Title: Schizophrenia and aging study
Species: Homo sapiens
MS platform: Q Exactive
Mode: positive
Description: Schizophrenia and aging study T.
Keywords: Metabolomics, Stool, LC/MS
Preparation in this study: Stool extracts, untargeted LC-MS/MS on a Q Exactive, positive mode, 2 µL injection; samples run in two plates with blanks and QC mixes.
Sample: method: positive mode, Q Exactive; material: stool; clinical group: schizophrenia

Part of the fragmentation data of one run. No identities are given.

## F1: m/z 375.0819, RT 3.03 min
(70.0653,76)|(81.0336,130)|(91.8894,81)|(97.0650,65)|(116.0708,160)|(120.0809,186)|(139.0391,124)|(145.0647,63)|(181.0499,76)|(182.0822,64)|(195.0658,97)|(203.0704,73)|(211.0340,95)|(214.1425,62)|(217.0502,117)|(249.0892,72)|(323.0888,66)|(375.0813,999)

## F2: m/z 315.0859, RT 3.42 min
(81.0701,34)|(86.0962,30)|(88.9778,24)|(91.8892,40)|(92.0940,25)|(113.0595,27)|(113.9644,24)|(121.0652,23)|(123.0806,46)|(126.1525,23)|(166.0861,27)|(173.9083,23)|(267.9678,29)|(269.0811,59)|(270.0847,23)|(297.1117,33)|(298.1071,40)|(315.0862,999)

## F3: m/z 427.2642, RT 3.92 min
(53.9418,34)|(58.0656,129)|(81.0698,50)|(90.9765,55)|(123.0803,45)|(140.1438,52)|(181.0480,43)|(185.9493,43)|(224.8567,41)|(427.2658,999)

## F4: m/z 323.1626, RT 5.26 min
(57.0704,103)|(62.9821,134)|(83.0857,119)|(91.8898,88)|(95.0857,151)|(97.1014,107)|(106.9215,72)|(109.1015,98)|(111.1171,70)|(117.0913,81)|(119.0495,77)|(121.1015,102)|(128.9541,89)|(131.0860,100)|(165.9971,70)|(271.2043,75)|(282.3156,99)|(323.1633,999)
